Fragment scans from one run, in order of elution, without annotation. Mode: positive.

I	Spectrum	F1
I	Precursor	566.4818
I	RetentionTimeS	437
57.0703 | 51
149.0986 | 59
167.1019 | 50
177.0824 | 58
195.0990 | 293
195.1150 | 41
278.2837 | 194
447.3874 | 144
465.3929 | 999
505.4522 | 175
522.6183 | 67
531.4721 | 90
549.4465 | 403
549.4725 | 228
566.4808 | 963
END

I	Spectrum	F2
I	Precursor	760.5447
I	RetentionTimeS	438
184.0728 | 26
253.2549 | 17
445.2027 | 24
492.3459 | 134
579.5364 | 411
580.5410 | 33
603.9125 | 34
628.2672 | 67
671.3051 | 63
715.4294 | 18
715.4560 | 18
739.0139 | 39
758.4836 | 42
758.5204 | 31
760.5524 | 999
END

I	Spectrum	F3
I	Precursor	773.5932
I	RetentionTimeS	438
184.0741 | 150
579.5264 | 57
601.5084 | 54
602.5281 | 44
725.5164 | 114
762.6016 | 999
763.5959 | 110
773.5935 | 191
END

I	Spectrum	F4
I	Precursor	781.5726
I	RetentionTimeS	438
253.2611 | 51
492.3286 | 39
492.3395 | 58
492.3537 | 199
493.3556 | 32
579.5226 | 17
579.5532 | 17
581.5511 | 26
582.5311 | 77
646.4454 | 27
646.9282 | 18
654.2811 | 27
722.5773 | 57
723.5660 | 19
762.6023 | 39
781.5676 | 999
END

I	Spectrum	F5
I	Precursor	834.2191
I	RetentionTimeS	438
223.0633 | 29
266.9984 | 41
281.0509 | 83
297.0858 | 25
341.0194 | 100
355.0686 | 290
371.1002 | 311
429.0901 | 151
445.1167 | 195
447.1040 | 16
503.1067 | 15
519.1436 | 14
774.4771 | 13
834.2195 | 999
END

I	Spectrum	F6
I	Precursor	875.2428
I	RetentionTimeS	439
59.0630 | 49
297.0101 | 9
492.3385 | 11
492.3589 | 8
579.5350 | 17
762.6018 | 54
815.5115 | 29
815.5329 | 7
845.5442 | 7
875.2458 | 999
END

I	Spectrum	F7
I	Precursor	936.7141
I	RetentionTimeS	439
184.0732 | 106
762.6017 | 999
936.7134 | 999
END

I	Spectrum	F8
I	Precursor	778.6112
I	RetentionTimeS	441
579.5333 | 544
720.5524 | 313
778.6046 | 999
END

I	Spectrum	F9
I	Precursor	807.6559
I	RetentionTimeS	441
579.5318 | 999
720.5541 | 674
807.6580 | 784
END

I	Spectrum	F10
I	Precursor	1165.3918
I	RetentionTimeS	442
725.5080 | 85
784.5807 | 999
785.5851 | 264
END

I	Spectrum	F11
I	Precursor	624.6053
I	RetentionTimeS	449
59.0625 | 113
88.1119 | 45
228.1597 | 58
295.2202 | 66
301.1425 | 83
327.2512 | 52
346.2124 | 36
456.1895 | 41
562.7828 | 45
589.5261 | 23
589.5508 | 39
606.4722 | 24
607.3746 | 47
607.4650 | 47
624.6055 | 999
END

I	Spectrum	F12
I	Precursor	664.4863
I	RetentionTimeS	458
383.1393 | 55
384.1439 | 58
439.2030 | 127
440.2075 | 192
495.2669 | 296
496.2700 | 599
551.3285 | 210
552.3326 | 711
607.3906 | 130
608.3947 | 999
END

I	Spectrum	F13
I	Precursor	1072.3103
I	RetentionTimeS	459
221.0839 | 12
223.0628 | 10
266.9966 | 20
281.0509 | 54
297.0837 | 10
341.0177 | 62
355.0702 | 202
371.1008 | 179
415.0397 | 11
429.0881 | 131
445.1189 | 136
503.1060 | 61
519.1338 | 26
577.1227 | 17
1021.2411 | 10
1037.2705 | 146
1072.3077 | 999
END

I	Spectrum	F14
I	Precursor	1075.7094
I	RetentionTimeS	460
281.0514 | 52
355.0685 | 125
356.0684 | 95
357.0671 | 123
371.1029 | 109
372.0993 | 89
373.0986 | 115
413.2652 | 151
429.0899 | 57
430.0891 | 51
431.0844 | 65
445.1227 | 79
446.1233 | 50
447.1164 | 87
685.4348 | 999
1041.2670 | 226
1075.7073 | 973
END

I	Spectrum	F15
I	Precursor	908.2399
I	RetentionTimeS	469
223.0631 | 18
266.9987 | 25
281.0508 | 59
297.0818 | 21
341.0186 | 63
355.0707 | 186
371.1003 | 220
429.0893 | 100
445.1202 | 151
503.1085 | 21
519.1375 | 26
521.1153 | 10
908.2390 | 999
END

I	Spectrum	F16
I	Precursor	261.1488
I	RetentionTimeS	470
98.9749 | 999
99.9790 | 304
140.0022 | 427
141.0041 | 204
141.0405 | 92
158.9964 | 157
159.0346 | 157
159.9984 | 63
160.0050 | 195
160.0393 | 139
200.0636 | 56
201.0272 | 42
201.0634 | 198
220.0616 | 44
220.0915 | 78
226.1914 | 45
244.1302 | 47
261.1521 | 137
END

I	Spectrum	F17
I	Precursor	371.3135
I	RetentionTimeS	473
59.0636 | 999
88.1080 | 257
101.0590 | 239
111.0418 | 231
123.0798 | 41
129.0556 | 549
147.0654 | 66
179.0863 | 342
197.1000 | 359
207.0690 | 53
259.1830 | 235
294.0133 | 125
353.2352 | 137
356.2351 | 207
END

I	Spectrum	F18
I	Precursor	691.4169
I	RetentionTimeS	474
301.1390 | 293
413.2646 | 999
691.4151 | 277
END

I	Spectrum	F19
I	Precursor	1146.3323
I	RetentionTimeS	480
221.0838 | 15
223.0629 | 8
266.9984 | 22
281.0508 | 57
297.0822 | 11
341.0178 | 62
355.0697 | 195
371.1010 | 186
415.0367 | 12
429.0885 | 172
445.1198 | 142
503.1070 | 64
519.1375 | 31
577.1257 | 16
651.1433 | 10
741.1942 | 8
873.2001 | 8
889.2323 | 10
1095.2566 | 16
1111.2878 | 187
1146.3237 | 999
END

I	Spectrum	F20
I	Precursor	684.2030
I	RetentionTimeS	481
147.0652 | 17
207.0323 | 30
221.0836 | 57
266.9995 | 25
281.0500 | 43
295.1032 | 15
341.0188 | 206
355.0704 | 131
400.9848 | 24
429.0896 | 320
684.2035 | 999
END

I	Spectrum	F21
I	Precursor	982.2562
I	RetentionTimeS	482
207.0280 | 8
221.0823 | 9
223.0645 | 9
266.9918 | 19
281.0505 | 37
297.0810 | 15
341.0206 | 59
355.0709 | 166
371.1026 | 164
372.0951 | 8
413.2732 | 8
414.2644 | 11
415.0377 | 16
429.0914 | 86
445.1175 | 118
503.1016 | 16
519.1409 | 38
595.1288 | 9
784.6055 | 8
808.4975 | 10
808.5577 | 15
842.8669 | 7
922.4110 | 13
965.6509 | 10
965.6971 | 7
982.2589 | 999
END

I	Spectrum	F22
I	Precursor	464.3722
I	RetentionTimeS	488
74.0980 | 581
88.1138 | 33
186.1614 | 26
223.0617 | 32
341.0209 | 25
343.0180 | 83
377.2259 | 57
381.2126 | 26
382.4205 | 37
431.0867 | 53
447.3314 | 45
447.3717 | 40
464.3776 | 999
END

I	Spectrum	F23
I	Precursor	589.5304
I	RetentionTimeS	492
59.0634 | 128
220.9843 | 6
310.2243 | 7
311.1559 | 11
311.1871 | 7
529.1738 | 20
529.2875 | 12
529.9111 | 6
545.2009 | 9
545.2347 | 6
554.5156 | 30
571.4909 | 30
572.5373 | 21
589.5217 | 999
END

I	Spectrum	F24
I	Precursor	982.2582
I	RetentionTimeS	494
223.0626 | 11
266.9984 | 21
281.0515 | 47
297.0834 | 19
341.0176 | 56
355.0696 | 169
371.1009 | 177
415.0392 | 9
429.0885 | 90
445.1191 | 130
503.1099 | 19
519.1378 | 29
982.2573 | 999
END

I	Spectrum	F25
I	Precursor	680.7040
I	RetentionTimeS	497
439.2037 | 53
495.2649 | 200
551.3279 | 223
607.3891 | 330
663.4535 | 999
END

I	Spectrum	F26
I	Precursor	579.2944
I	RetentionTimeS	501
301.1408 | 999
579.2919 | 181
END

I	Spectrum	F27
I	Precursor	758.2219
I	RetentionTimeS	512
147.0655 | 21
207.0317 | 19
221.0837 | 42
266.9991 | 11
281.0513 | 199
295.1033 | 10
326.9658 | 19
341.0185 | 95
355.0692 | 67
415.0371 | 66
429.0890 | 110
503.1082 | 159
741.1954 | 8
758.2217 | 999
END

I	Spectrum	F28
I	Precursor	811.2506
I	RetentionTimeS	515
71.0614 | 124
88.1158 | 8
175.1227 | 14
219.0852 | 26
510.3882 | 24
751.0573 | 18
751.4801 | 48
794.5262 | 18
811.2490 | 999
END

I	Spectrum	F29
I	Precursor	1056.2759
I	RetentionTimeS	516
266.9978 | 15
281.0504 | 30
297.0818 | 10
341.0170 | 40
355.0698 | 122
371.1014 | 153
429.0892 | 71
445.1202 | 97
503.1060 | 15
519.1396 | 23
1056.2771 | 999
END

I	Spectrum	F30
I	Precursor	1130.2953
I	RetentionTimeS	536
266.9980 | 13
281.0510 | 30
297.0814 | 6
341.0182 | 35
355.0690 | 104
371.1015 | 135
429.0895 | 63
445.1195 | 93
503.1078 | 16
519.1399 | 19
593.1589 | 5
1130.2963 | 999
END

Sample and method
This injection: material: lipid standards; run type: standard; method: QTOF positive mode
Project: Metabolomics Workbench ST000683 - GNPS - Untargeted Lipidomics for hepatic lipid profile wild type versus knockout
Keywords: Metabolomics Workbench, ST000683, MS analysis
